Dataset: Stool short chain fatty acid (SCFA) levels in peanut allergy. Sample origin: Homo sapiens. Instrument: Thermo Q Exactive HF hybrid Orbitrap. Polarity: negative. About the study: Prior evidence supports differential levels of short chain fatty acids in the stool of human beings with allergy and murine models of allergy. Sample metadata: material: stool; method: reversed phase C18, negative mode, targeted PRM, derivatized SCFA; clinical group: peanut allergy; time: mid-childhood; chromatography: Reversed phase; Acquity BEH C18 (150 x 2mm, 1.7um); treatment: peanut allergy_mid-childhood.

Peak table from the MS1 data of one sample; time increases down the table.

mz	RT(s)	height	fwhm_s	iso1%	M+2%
315.145	465	6.3e3	3	-	-
235.862	465	7.0e3	4	-	-
280.938	465	6.9e3	1	-	-
273.134	465	8.1e3	26	-	-
243.087	465	6.6e3	2	-	-
430.928	465	6.5e3	8	-	-
168.029	466	1.2e4	27	-	-
241.108	466	8.4e3	33	-	-
202.960	466	7.4e3	32	-	-
316.874	466	6.0e3	4	-	-
160.914	466	1.3e4	2	-	-
274.960	466	6.1e3	13	-	-
193.050	466	8.4e3	14	-	-
444.891	466	7.7e3	26	-	-
337.889	466	6.6e3	6	-	-
160.892	466	6.1e3	2	-	-
154.945	466	6.5e3	18	-	-
255.123	466	6.0e3	4	-	-
182.899	467	1.5e4	67	-	-
330.899	467	1.5e4	63	-	-
187.941	467	6.7e3	9	-	-
209.012	467	6.4e3	9	-	-
273.923	467	6.0e3	3	-	-
203.055	467	7.0e3	2	-	-
210.983	467	6.7e3	19	-	-
156.065	467	6.0e3	6	-	-
180.040	467	6.8e3	31	-	-
246.886	467	2.0e4	82	-	-
407.121	467	1.3e4	2	-	-
180.929	467	9.3e3	7	-	-
284.886	467	7.6e3	7	-	-
159.893	468	6.1e3	2	-	-
464.878	468	6.1e3	9	-	-
284.071	468	8.0e3	2	-	-
213.112	469	9.2e3	35	-	-
185.968	469	1.2e4	3	-	-
365.888	469	1.1e4	20	-	-
197.922	469	7.7e3	4	-	-
373.905	469	6.5e3	5	-	-
256.895	469	6.2e3	11	-	-
271.064	469	6.2e3	2	-	-
411.109	469	6.1e3	16	-	-
302.182	469	1.1e4	3	-	-
313.880	469	6.2e3	13	-	-
234.157	469	6.2e3	15	-	-
252.098	469	1.1e4	3	-	-
233.918	469	6.4e3	2	-	-
200.997	469	6.4e3	8	-	-
329.106	470	2.7e4	8	18	-
189.112	470	8.7e3	27	-	-
342.146	470	7.1e3	15	-	-
425.125	470	7.7e3	13	-	-
197.807	470	6.6e3	3	-	-
355.122	470	6.5e3	11	-	-
237.897	470	6.6e3	14	-	-
322.893	470	6.2e3	2	-	-
329.838	470	6.5e3	12	-	-
314.924	471	8.5e3	19	-	-
343.893	471	6.1e3	7	-	-
201.905	471	1.3e4	54	-	-
433.836	471	6.6e3	6	-	-
257.049	471	6.1e3	5	-	-
358.141	471	1.2e4	16	-	-
328.130	472	1.4e4	10	-	-
320.886	472	6.3e3	7	-	-
339.127	472	1.3e4	15	-	-
312.935	472	8.3e3	18	-	-
367.176	472	6.9e3	4	-	-
393.893	472	6.6e3	3	-	-
250.102	472	1.0e4	2	-	-
210.949	472	6.5e3	8	-	-
343.089	473	9.9e3	2	-	-
252.883	473	6.6e3	6	-	-
187.013	473	6.0e3	3	-	-
229.144	473	1.3e4	21	-	-
162.019	473	7.8e3	18	-	-
273.063	473	2.0e4	2	-	-
219.949	473	8.6e3	52	-	-
198.922	473	6.5e3	4	-	-
163.940	473	6.4e3	10	-	-
202.116	473	2.0e4	9	-	-
160.914	473	1.3e4	5	-	-
296.108	473	8.3e3	2	-	-
355.122	473	6.3e3	6	-	-
459.884	473	6.3e3	5	-	-
291.082	474	1.2e4	9	-	-
211.091	474	9.7e3	3	-	-
398.886	474	7.1e3	24	-	-
173.044	474	6.4e3	7	-	-
159.101	474	1.5e4	13	-	-
293.089	474	7.2e3	1	-	-
411.146	474	1.6e4	11	-	-
247.083	474	8.1e3	2	-	-
437.848	475	6.4e3	10	-	-
174.914	475	1.6e4	4	-	-
235.862	475	7.3e3	15	-	-
356.940	475	6.6e3	8	-	-
358.177	475	8.9e3	11	-	-
197.922	475	6.4e3	3	-	-
321.066	476	2.0e4	3	-	-
